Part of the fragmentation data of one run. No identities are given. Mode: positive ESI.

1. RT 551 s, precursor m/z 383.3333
383.3283=100%
381.3831=15%
381.3228=7%
381.2705=9%
381.2258=12%
340.3557=7%
338.3285=11%
247.2348=9%
197.0160=7%
189.1274=2%
175.1453=4%
171.1191=9%
163.1450=10%
149.0571=8%
130.0521=9%

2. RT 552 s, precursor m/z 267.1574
267.1548=100%
265.1395=11%
247.1839=4%
240.1032=10%
147.0738=15%

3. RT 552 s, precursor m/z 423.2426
421.3512=16%
421.2032=15%
408.3254=14%
407.3937=13%
407.3613=19%
405.4230=26%
405.3515=11%
390.3998=11%
384.3776=13%
368.1873=16%
366.1084=9%
365.1307=14%
350.1819=23%
349.1533=16%
337.0520=19%
321.1573=19%
311.1211=11%
311.0264=20%
297.2290=23%
293.1059=27%
293.0751=21%
255.1989=5%
237.0428=14%
231.2053=21%
213.1597=14%
187.1541=13%
181.9852=15%
180.9910=100%
177.1714=25%
176.1166=10%
160.1138=8%
155.1199=19%
149.1024=26%
133.0842=26%
123.1127=25%
89.0573=16%

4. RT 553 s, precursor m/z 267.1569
265.2113=66%
249.1461=61%
249.1222=70%
249.0854=82%
241.0688=82%
208.1322=100%
155.1022=88%

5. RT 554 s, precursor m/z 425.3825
423.3416=42%
423.2537=16%
410.3509=14%
408.3734=15%
368.2473=15%
349.1707=36%
329.2760=18%
293.1176=13%
293.0148=17%
281.2114=19%
279.1914=16%
259.2450=13%
243.1405=20%
239.1484=14%
237.0479=15%
236.9904=15%
233.1803=20%
229.1803=13%
207.1787=18%
205.1950=33%
205.1456=21%
203.1742=27%
195.1446=21%
193.1976=16%
187.1444=13%
180.9904=100%
180.9221=26%
179.1765=15%
179.1453=22%
177.1692=21%
175.1538=30%
159.1049=23%
155.0624=18%
135.1187=13%
115.0245=19%
111.0803=38%

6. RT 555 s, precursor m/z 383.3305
381.2744=59%
381.1849=73%
381.1478=75%
367.1715=46%
366.3237=62%
339.3464=68%
247.2293=90%
201.1527=56%
189.1268=73%
173.1326=37%
171.1106=52%
171.0966=72%
165.1777=23%
153.0634=58%
120.0917=100%

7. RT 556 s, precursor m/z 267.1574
267.1556=100%
251.1985=7%
249.1091=6%
211.1031=12%

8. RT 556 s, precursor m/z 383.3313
383.3301=100%
381.3543=10%
381.1216=7%
368.2420=12%
366.3437=12%
365.3042=10%
365.2679=5%
359.1820=11%
338.3489=5%
253.2051=11%
253.1774=11%
195.2101=11%
97.1024=17%

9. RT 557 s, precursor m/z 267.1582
249.1095=81%
97.1004=100%

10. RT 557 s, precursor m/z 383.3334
381.3545=100%
381.2311=30%
367.3260=52%
365.2942=14%
364.3098=35%
339.3109=64%
245.1899=60%
201.1694=40%
201.0775=35%
177.1498=60%
143.0835=60%
109.1033=49%
107.0879=29%

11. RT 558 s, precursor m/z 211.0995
194.1541=18%
193.1304=31%
151.0644=29%
149.0609=100%
109.0609=27%
105.0284=86%
99.0109=31%

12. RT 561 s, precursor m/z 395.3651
393.3450=27%
377.3127=86%
338.0958=45%
337.1135=100%
323.1900=35%
315.2588=22%
297.2738=51%
287.2642=13%
285.2460=30%
283.2256=45%
261.2538=17%
223.2417=34%
203.1713=48%
201.1572=32%
195.1212=46%
185.2186=8%
185.1317=36%
162.2106=18%
159.1158=41%
145.0955=30%
133.1021=41%
131.0761=41%
95.0902=31%
93.0750=48%

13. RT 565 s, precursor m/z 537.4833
537.4854=100%
535.4144=6%
521.3604=4%
455.4075=4%
397.3795=5%
299.2618=5%
296.2130=4%
293.1578=4%
282.2724=6%
281.2990=6%
281.2473=7%
280.2650=9%
279.2086=4%
271.2415=5%
263.2387=12%
250.2420=4%
239.2332=19%
236.2097=4%
222.2148=5%
221.2176=6%
211.1427=6%
193.1060=3%
192.1382=5%
181.1428=4%
168.1018=5%
165.1296=4%
163.1501=5%
157.1142=5%
155.1108=6%
139.1195=7%
133.1068=6%
111.1186=3%
101.0259=5%
97.1041=5%
95.0850=14%
92.0540=4%

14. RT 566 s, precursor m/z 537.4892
537.4813=100%
535.4861=6%
535.3401=9%
535.2268=6%
534.3508=6%
521.4194=5%
521.2939=4%
519.4949=11%
519.4356=6%
518.4928=15%
408.7752=6%
365.2999=5%
337.1120=7%
299.2621=10%
282.2819=7%
281.2757=7%
281.2301=6%
264.2352=7%
263.2411=7%
262.2508=7%
245.2243=9%
213.1923=4%
195.1361=4%
193.1570=8%
189.1707=5%
189.1482=5%
177.1371=4%
175.1464=6%
161.1261=4%
125.0898=8%
123.1203=7%
121.1024=8%
110.1017=4%
101.0549=9%
95.0665=7%
91.0537=6%

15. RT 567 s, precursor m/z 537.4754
519.4795=47%
519.4152=34%
518.4562=32%
517.4558=40%
499.4946=29%
488.3198=33%
476.2688=37%
464.2444=39%
355.2561=41%
343.8253=33%
338.0921=43%
337.1094=46%
299.2495=30%
297.1212=41%
282.3024=59%
282.2798=50%
280.2610=30%
267.1236=44%
263.2415=67%
262.2597=100%
262.2245=70%
253.1839=38%
252.2674=47%
237.0893=34%
237.0584=34%
221.2212=49%
213.1532=48%
191.0955=44%
189.1710=42%
185.1550=43%
179.1734=37%
165.1292=71%
164.1407=38%
101.0533=44%
97.0911=40%
97.0687=43%

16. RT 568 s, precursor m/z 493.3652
491.6537=91%
491.3907=47%
457.4382=93%
397.0576=74%
382.2612=69%
322.2775=91%
317.8109=90%
295.2070=52%
269.1116=29%
261.2444=50%
252.1632=62%
223.2006=57%
211.1128=100%
187.0781=88%
133.1022=88%

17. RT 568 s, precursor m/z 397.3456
395.3851=100%
395.2714=49%
367.3032=32%
361.3559=40%
337.1579=13%
337.1183=28%
327.2914=45%
271.1972=31%
257.1908=48%
247.2562=40%
227.1667=43%
223.1555=47%
201.1537=40%
161.1332=42%
107.0846=66%
107.0408=48%
82.9373=35%
81.0700=47%

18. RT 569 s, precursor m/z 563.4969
563.4966=100%
561.4406=16%
547.4174=11%
543.4979=12%
503.3873=12%
435.3199=23%
435.2899=13%
380.2421=15%
375.2046=4%
347.2775=12%
337.0841=11%
310.2976=17%
281.2914=6%
263.2557=19%
263.2275=17%
262.2456=12%
259.2433=14%
252.2607=12%
213.1601=18%
199.1451=23%
193.1239=4%
175.1517=17%
163.1493=13%
153.1709=11%
147.1302=18%
126.0845=17%
121.1013=27%
111.1190=18%
109.0627=12%
97.0960=21%

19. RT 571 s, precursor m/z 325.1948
323.1800=86%
307.1919=100%
296.1918=74%
281.1853=74%
273.1639=69%
261.8836=83%
242.1536=78%
165.1532=74%

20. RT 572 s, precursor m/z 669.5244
669.5306=100%
667.5648=6%
667.5168=8%
667.4198=3%
649.6001=3%
611.5209=3%
514.0611=4%
495.4065=3%
429.0855=3%
423.2850=4%
411.8307=4%
407.3257=5%
394.3582=4%
394.2816=4%
377.2766=3%
366.1600=3%
365.1440=4%
357.0667=3%
353.2948=4%
325.2063=4%
325.1603=3%
323.2658=3%
303.1207=3%
295.1911=3%
293.1786=4%
261.2375=4%
252.2399=4%
242.2174=3%
239.1942=4%
233.1192=4%
233.0748=3%
229.1847=5%
228.1680=5%
191.1357=3%
155.1104=5%
91.0555=4%

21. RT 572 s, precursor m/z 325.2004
325.1967=100%
285.8978=20%
284.9209=6%
213.0803=16%
197.1758=14%
165.1257=15%
136.9981=10%

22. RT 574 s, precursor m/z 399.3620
399.3680=100%
397.7094=7%
397.3353=38%
382.3513=16%
381.3609=18%
341.3218=17%
339.0452=14%
337.0964=17%
316.1819=7%
259.2125=20%
255.2080=30%
254.1614=13%
239.1591=17%
201.1574=15%
199.1432=15%
161.1367=25%
124.0684=19%
109.0641=9%
97.0676=41%

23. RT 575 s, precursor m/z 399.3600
397.3765=83%
397.1723=58%
275.2309=18%
260.2120=55%
255.2107=66%
215.1668=64%
203.1425=90%
199.1368=100%
178.1231=81%
171.1116=20%
163.1607=17%
111.1179=81%
109.0585=71%
97.0636=63%

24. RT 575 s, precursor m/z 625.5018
625.5006=100%
623.4905=7%
623.4305=4%
622.4518=7%
622.4125=8%
621.3889=5%
574.8232=4%
563.3878=9%
513.2375=5%
505.3224=8%
447.3041=5%
429.2612=7%
425.3112=4%
397.2423=6%
380.7486=6%
343.2108=5%
339.2395=4%
337.0596=4%
317.1750=8%
313.2067=5%
309.1601=4%
297.2077=6%
291.2219=4%
273.1866=5%
255.2700=5%
252.1992=4%
233.1793=4%
212.8529=4%
197.1092=5%
183.0825=5%
165.1096=4%
157.1104=7%
154.0910=4%
117.0913=5%
108.0893=6%
85.1051=5%

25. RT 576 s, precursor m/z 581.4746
581.4766=100%
579.5782=4%
579.5137=14%
579.2250=4%
578.5037=6%
565.5036=3%
562.5175=9%
534.4791=4%
532.4284=3%
459.3057=3%
429.3410=5%
411.3705=9%
411.2704=6%
410.2850=6%
397.3574=4%
345.1269=6%
299.2659=4%
298.2394=7%
298.1847=5%
297.2776=4%
296.2459=7%
283.2801=5%
282.2315=6%
281.1761=5%
267.1715=3%
265.2565=3%
265.1479=5%
263.2671=5%
263.2324=5%
262.2530=9%
249.1871=3%
233.2247=5%
193.1373=9%
189.1178=6%
173.1256=6%
99.0713=5%

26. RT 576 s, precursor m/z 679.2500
677.5466=3%
677.4644=6%
663.4609=4%
637.4446=3%
519.3360=4%
480.3742=2%
467.3873=2%
441.3870=2%
411.3651=4%
393.2496=3%
368.1112=3%
367.2038=3%
367.1490=6%
366.1437=19%
366.0872=4%
365.1357=100%
365.0282=6%
341.3015=2%
339.1229=2%
338.1850=2%
338.1386=3%
338.1064=10%
337.1056=30%
337.0655=6%
336.9967=2%
331.1896=3%
309.2734=4%
290.1992=3%
283.2562=4%
243.0866=3%
228.9809=2%
215.0765=3%

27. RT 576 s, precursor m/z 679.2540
677.5359=6%
676.5076=5%
676.4730=5%
635.4088=5%
611.4039=6%
446.3501=5%
423.2538=5%
421.2361=6%
371.2283=6%
367.3410=4%
367.1014=5%
366.3096=9%
366.1432=16%
366.0499=9%
365.1369=100%
364.9981=11%
343.1614=5%
339.0908=5%
338.0994=10%
338.0656=7%
337.1094=83%
336.0647=4%
335.1695=5%
307.2583=7%
272.2459=5%
271.2025=8%
264.2668=4%
254.0695=5%
227.2070=9%
217.0037=7%
207.1287=5%
163.0634=5%
159.1186=5%
147.1274=5%
127.1503=5%
95.0528=7%

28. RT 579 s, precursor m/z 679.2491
677.5584=3%
677.4614=4%
676.6243=4%
676.3669=4%
664.4456=3%
635.4352=5%
501.1512=4%
467.3258=4%
403.2212=3%
378.6593=4%
368.1753=3%
367.2392=3%
367.1354=4%
366.1840=4%
366.1363=28%
366.0672=4%
365.1317=100%
365.0072=3%
364.2285=3%
362.1343=3%
341.2710=4%
338.1098=23%
338.0447=4%
337.1078=49%
297.1800=4%
293.1541=3%
274.1696=3%
271.1401=4%
269.2133=3%
255.2311=3%
235.0596=4%
232.2004=4%
229.1424=3%
217.0734=5%
185.1500=3%
118.0984=5%

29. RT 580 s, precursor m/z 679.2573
677.5356=12%
677.3928=3%
676.6296=2%
676.5624=3%
676.5237=3%
676.4664=3%
661.5481=3%
465.3718=5%
463.3904=4%
423.3249=3%
423.2582=4%
421.2471=3%
415.3387=5%
383.2259=4%
373.3190=3%
367.1334=5%
366.7232=3%
366.1357=27%
366.0588=2%
365.9193=5%
365.1387=100%
352.0871=4%
340.0626=4%
339.0964=3%
338.1074=7%
338.0607=7%
337.1068=46%
337.0265=2%
322.8904=2%
292.2244=2%
291.2363=4%
263.1304=2%
256.2283=3%
255.2346=6%
244.1225=3%
240.2104=5%

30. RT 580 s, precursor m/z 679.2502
677.6003=4%
677.5428=4%
677.4271=3%
676.3900=3%
675.4323=2%
635.5255=4%
607.3405=2%
589.4496=3%
477.4279=2%
477.3783=3%
465.4084=2%
447.2256=3%
423.2835=3%
379.2553=3%
379.2295=3%
367.1470=4%
367.1200=3%
366.1813=2%
366.1424=24%
365.1361=100%
365.0238=3%
354.2838=3%
341.2102=4%
339.1243=2%
338.1046=17%
337.1037=64%
319.1871=3%
309.2272=3%
305.1688=4%
285.1837=3%
283.2584=4%
255.2311=10%
240.1660=2%
230.1373=3%
213.1130=2%
166.0825=3%

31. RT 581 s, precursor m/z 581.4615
579.4195=39%
578.5020=50%
578.3789=38%
578.2523=23%
563.5264=21%
563.2693=21%
562.5220=96%
545.5272=19%
533.4980=68%
440.4124=31%
437.3361=28%
411.3812=19%
411.3408=24%
407.3049=16%
395.3798=29%
392.3515=30%
366.2834=27%
365.3543=16%
337.1098=35%
324.2547=19%
298.2436=35%
282.2751=30%
280.2535=25%
280.2035=22%
279.2268=22%
267.1618=31%
267.1007=27%
264.2599=41%
263.2301=24%
262.2539=100%
250.2619=36%
245.2306=27%
189.1080=26%
183.1381=30%
171.1031=16%
99.0503=30%

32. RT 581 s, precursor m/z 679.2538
677.5081=4%
677.4028=3%
676.5967=3%
663.4529=2%
643.5153=3%
618.5229=3%
507.3316=3%
504.4848=3%
445.2694=3%
427.2742=4%
412.2100=3%
398.2314=3%
381.0233=4%
367.1678=8%
366.1406=23%
366.0623=4%
365.9788=3%
365.1341=100%
365.0363=7%
363.1631=4%
339.1143=6%
338.1033=7%
338.0603=5%
337.1020=51%
313.2988=3%
311.1590=4%
304.1902=5%
294.2216=4%
285.2743=4%
283.1625=4%
268.1719=3%
256.1745=3%
255.2310=5%
183.0958=5%
124.0861=5%
115.0708=4%

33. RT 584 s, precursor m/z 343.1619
341.2719=10%
324.2194=11%
267.1930=4%
253.0947=16%
177.1172=7%
164.0654=26%
163.0745=100%
141.0560=19%
135.0790=19%
105.0346=13%

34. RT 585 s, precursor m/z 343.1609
341.2472=5%
341.2212=9%
341.0576=8%
265.1729=6%
209.0928=8%
189.0923=11%
181.0507=8%
164.0714=13%
163.0815=100%
105.0082=10%

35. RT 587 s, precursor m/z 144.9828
144.9795=100%
131.9358=16%
122.9746=16%
121.9661=76%
103.9459=12%

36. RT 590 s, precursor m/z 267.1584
267.1624=100%
251.1673=11%
250.1575=12%
231.0582=13%
126.9603=8%

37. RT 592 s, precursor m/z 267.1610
249.1543=100%
249.1103=100%
96.0925=92%

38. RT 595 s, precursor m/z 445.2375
443.3358=100%
443.2920=22%
443.2186=13%
443.1878=28%
442.3567=23%
389.1116=22%
379.8994=11%
378.9298=16%
371.1722=19%
318.9905=16%
315.1004=21%
239.0169=10%
236.2808=7%
233.0714=28%
226.9518=19%
107.9716=38%
101.0591=19%
101.0398=48%

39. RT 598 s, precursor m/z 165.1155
162.0079=100%
160.9696=27%
156.9658=27%
148.0844=28%
143.9900=60%
143.9724=30%
142.9647=48%
137.0098=26%
125.9907=53%
124.0921=44%
120.9733=20%
116.9562=36%
106.0442=34%
106.0274=22%
102.9737=16%
95.0863=31%
84.9573=77%

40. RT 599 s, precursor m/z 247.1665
226.9149=4%
224.9946=4%
223.0023=3%
214.9848=5%
210.9206=7%
206.1380=7%
205.9678=5%
204.9964=3%
201.8614=6%
200.9780=5%
199.9575=5%
192.9169=8%
192.1433=6%
190.0050=8%
189.0997=3%
187.1015=6%
171.8204=6%
165.1060=10%
159.9761=4%
154.9482=7%
125.0819=12%
124.0882=100%

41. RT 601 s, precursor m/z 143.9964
143.9979=14%
141.9616=28%
137.0141=33%
133.9722=27%
132.9610=20%
132.9388=28%
131.9626=21%
122.0188=83%
121.9656=25%
121.9225=28%
119.9463=45%
118.9817=25%
117.9469=24%
114.9626=38%
105.0359=100%
102.9698=17%
90.9515=17%
84.9592=25%

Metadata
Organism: Homo sapiens
Mass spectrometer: maXis
Sample: method: reverse phase C18, positive ESI, maXis II; extract: 80% methanol; material: skin swab; treatment: decomposition of donor body outdoors; clinical group: deceased
Project: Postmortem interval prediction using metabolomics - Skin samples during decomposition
